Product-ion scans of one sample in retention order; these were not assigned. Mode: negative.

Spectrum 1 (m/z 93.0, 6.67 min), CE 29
72.9 1
73.9 2
92.8 100

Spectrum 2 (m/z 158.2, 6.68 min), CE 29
112.9 2
113.9 1
114.9 1
139.0 1
158.0 100

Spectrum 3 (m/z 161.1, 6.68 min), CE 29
58.7 11
70.9 4
72.8 14
82.8 3
84.9 4
88.9 11
96.8 11
98.7 10
100.1 7
100.8 94
102.8 7
112.8 12
114.2 4
115.1 9
116.8 100
117.8 4
128.8 4
129.8 9
130.9 52
132.1 13
132.8 33
133.8 4
142.0 3
143.0 27
160.9 25

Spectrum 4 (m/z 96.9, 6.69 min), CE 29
52.7 2
96.8 100

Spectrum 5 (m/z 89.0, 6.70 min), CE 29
87.9 12
88.8 100

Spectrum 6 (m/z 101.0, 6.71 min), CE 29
56.9 1
72.9 1
81.8 3
100.8 100

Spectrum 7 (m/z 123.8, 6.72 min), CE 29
59.8 2
61.8 100
78.5 2
79.7 71
91.8 3
103.8 5
105.0 11
123.9 36

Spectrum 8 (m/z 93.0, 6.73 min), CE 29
58.9 1
92.8 100

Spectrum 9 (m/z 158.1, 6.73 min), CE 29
112.8 3
139.1 1
140.9 1
158.0 100

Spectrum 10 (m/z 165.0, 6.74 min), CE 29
59.9 5
60.7 3
72.9 3
73.9 15
74.8 12
75.9 8
84.9 4
86.9 4
91.9 2
92.9 7
99.7 3
100.8 12
101.8 100
102.8 19
104.9 3
117.8 8
118.8 5
119.8 4
120.9 22
121.8 3
129.0 3
131.9 14
132.9 24
133.8 6
134.8 5
135.8 17
136.8 64
138.0 3
146.0 6
146.9 41
147.9 3
149.0 28
149.9 4
164.9 29

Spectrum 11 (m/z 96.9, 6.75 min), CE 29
52.7 3
96.7 100

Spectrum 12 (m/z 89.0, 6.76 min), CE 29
87.7 9
88.7 100

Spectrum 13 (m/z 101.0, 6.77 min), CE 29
81.8 3
100.8 100

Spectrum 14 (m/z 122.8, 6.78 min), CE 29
58.8 2
59.8 3
77.8 3
79.0 2
80.0 1
93.8 2
103.0 2
104.0 5
104.9 9
122.9 100

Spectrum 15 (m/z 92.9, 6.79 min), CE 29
60.0 1
72.8 3
92.9 100

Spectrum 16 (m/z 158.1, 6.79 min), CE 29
112.9 2
138.9 2
158.1 100

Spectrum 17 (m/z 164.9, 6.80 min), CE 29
59.9 3
60.9 5
70.9 5
72.7 3
73.7 12
74.8 19
75.7 11
84.0 6
86.9 6
91.2 3
92.3 4
92.9 8
93.9 3
101.1 17
101.9 100
102.9 18
104.0 4
104.8 3
105.8 5
118.0 6
118.9 12
119.9 7
120.9 36
122.1 4
129.9 3
131.9 15
132.8 16
134.0 9
135.0 10
135.8 24
136.9 96
146.1 11
146.9 41
147.9 7
148.9 43
165.0 32

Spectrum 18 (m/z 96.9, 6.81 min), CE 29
52.0 1
52.7 2
96.6 100

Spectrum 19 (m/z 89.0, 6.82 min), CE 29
88.0 13
88.7 100

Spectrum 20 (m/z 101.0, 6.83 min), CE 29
74.0 1
81.8 3
82.9 1
100.8 100

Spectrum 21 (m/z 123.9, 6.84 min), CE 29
61.8 100
78.5 4
79.6 71
91.8 3
103.9 6
104.8 11
123.8 37

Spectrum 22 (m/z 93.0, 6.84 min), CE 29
58.9 1
60.8 3
71.9 1
72.9 1
73.8 3
92.8 100

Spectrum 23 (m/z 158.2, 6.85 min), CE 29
112.9 2
113.9 1
138.9 2
141.0 1
158.0 100

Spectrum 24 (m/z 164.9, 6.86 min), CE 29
60.0 4
60.8 5
73.8 27
74.9 22
76.8 4
83.7 3
84.7 9
86.8 6
91.2 6
92.0 3
92.9 4
99.8 3
100.9 15
101.8 100
102.7 14
104.1 4
104.8 4
114.9 7
118.0 9
118.9 9
119.8 4
120.8 40
121.8 5
131.9 13
132.9 13
134.0 4
135.3 8
136.1 25
137.0 85
137.9 4
145.9 9
146.9 43
147.9 4
148.9 46
149.8 9
165.0 18

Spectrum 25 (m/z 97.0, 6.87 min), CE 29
52.7 3
96.8 100

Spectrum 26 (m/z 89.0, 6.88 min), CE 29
58.9 1
88.8 100

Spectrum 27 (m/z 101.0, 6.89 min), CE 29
72.9 1
74.1 1
81.8 2
100.8 100

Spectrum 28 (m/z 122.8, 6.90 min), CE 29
58.8 3
59.8 6
77.6 8
91.9 1
93.9 1
94.9 1
104.1 1
104.9 8
106.0 1
108.0 1
122.8 100

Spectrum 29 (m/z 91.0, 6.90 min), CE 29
89.8 15
90.8 100

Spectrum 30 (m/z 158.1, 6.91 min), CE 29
112.8 2
113.8 1
114.9 1
138.9 1
140.9 1
158.0 100

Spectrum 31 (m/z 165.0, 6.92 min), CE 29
59.9 3
60.8 4
72.7 7
73.8 17
74.8 21
75.7 8
86.6 6
91.7 5
92.7 9
99.0 2
99.9 5
100.9 13
101.9 100
102.9 21
104.9 7
114.0 2
115.0 3
115.9 3
117.0 3
118.8 11
119.8 6
120.8 35
122.0 7
131.8 11
133.0 26
133.9 8
135.7 29
136.7 74
137.9 5
145.7 8
147.0 43
148.5 22
149.2 8
150.0 8
165.0 31

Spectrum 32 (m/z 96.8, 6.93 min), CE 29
52.7 3
96.7 100

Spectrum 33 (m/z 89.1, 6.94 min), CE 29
87.7 7
88.7 100

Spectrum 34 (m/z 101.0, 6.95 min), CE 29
81.8 3
100.8 100

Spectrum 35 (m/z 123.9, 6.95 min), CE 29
59.8 3
61.8 100
79.1 20
79.7 72
92.0 4
103.8 7
104.8 14
105.9 4
123.8 35

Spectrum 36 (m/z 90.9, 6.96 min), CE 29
72.0 1
88.8 1
90.7 100

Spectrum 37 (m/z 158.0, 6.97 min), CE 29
111.0 1
113.0 2
114.1 1
130.1 1
138.9 1
140.9 1
158.0 100

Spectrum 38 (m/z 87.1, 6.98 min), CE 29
85.7 11
86.7 100

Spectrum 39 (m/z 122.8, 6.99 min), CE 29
58.7 2
59.8 5
77.8 9
79.9 3
93.9 1
94.8 2
103.8 3
105.0 4
122.9 100

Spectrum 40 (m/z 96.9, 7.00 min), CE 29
52.8 4
96.7 100

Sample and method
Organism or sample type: Nicotiana tabacum
Run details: method: LC-MS negative ion mode, Thermo LTQ; material: leaf; strain: White Burley
Dataset: M-CMV infected Nicotiana tabacum
Accession: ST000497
